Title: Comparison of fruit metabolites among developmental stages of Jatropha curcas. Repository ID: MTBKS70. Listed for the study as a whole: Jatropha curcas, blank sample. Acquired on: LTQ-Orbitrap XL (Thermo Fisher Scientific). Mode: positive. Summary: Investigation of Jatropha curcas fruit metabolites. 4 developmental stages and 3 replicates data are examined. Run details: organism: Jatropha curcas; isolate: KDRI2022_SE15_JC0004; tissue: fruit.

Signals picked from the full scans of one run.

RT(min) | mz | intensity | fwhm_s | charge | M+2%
21.85 | 131.049 | 1.4e5 | 8 | - | -
21.85 | 914.213 | 1.1e5 | 7 | 2 | -
21.85 | 397.169 | 7.8e4 | 8 | - | -
21.85 | 511.139 | 5.1e4 | 7 | - | -
21.85 | 347.134 | 4.6e4 | 8 | - | -
21.87 | 691.280 | 1.4e5 | 8 | 2 | -
21.87 | 223.133 | 5.8e4 | 8 | - | -
21.87 | 643.130 | 4.4e4 | 12 | - | -
21.87 | 601.119 | 4.3e4 | 15 | 1 | -
21.90 | 281.086 | 1.3e5 | 10 | 2 | -
21.90 | 659.282 | 1.2e5 | 8 | 2 | -
21.90 | 471.186 | 7.0e4 | 8 | - | -
21.90 | 420.223 | 5.3e4 | 8 | - | -
21.93 | 521.129 | 4.1e5 | 10 | 1 | -
21.93 | 547.176 | 1.7e5 | 8 | 1 | -
21.93 | 545.199 | 1.4e5 | 8 | 1 | -
21.93 | 503.285 | 1.3e5 | 8 | 1 | -
21.93 | 313.144 | 1.2e5 | 7 | 1 | -
21.93 | 899.709 | 1.1e5 | 7 | - | -
21.93 | 561.173 | 1.1e5 | 7 | - | -
21.93 | 568.275 | 7.0e4 | 8 | - | -
21.93 | 493.207 | 7.0e4 | 8 | - | -
21.93 | 538.156 | 6.9e4 | 10 | - | -
21.93 | 702.297 | 6.1e4 | 7 | - | -
21.93 | 899.208 | 6.0e4 | 8 | 1 | -
21.93 | 593.181 | 5.9e4 | 7 | - | -
21.93 | 289.072 | 5.7e4 | 7 | - | -
21.93 | 502.324 | 5.5e4 | 8 | - | -
21.93 | 1071.521 | 4.9e4 | 8 | 2 | -
21.93 | 343.154 | 4.3e4 | 7 | - | -
21.96 | 533.259 | 2.0e5 | 8 | 1 | -
21.96 | 955.324 | 7.2e4 | 7 | - | -
21.96 | 479.155 | 6.8e4 | 10 | 1 | -
21.96 | 219.102 | 6.3e4 | 8 | - | -
21.96 | 415.158 | 6.3e4 | 12 | - | -
21.96 | 1019.225 | 5.6e4 | 10 | 1 | -
21.98 | 507.280 | 3.9e5 | 7 | 1 | -
21.98 | 589.155 | 2.6e5 | 9 | 1 | -
21.98 | 375.238 | 2.3e5 | 10 | 1 | -
21.98 | 299.076 | 1.7e5 | 9 | 1 | -
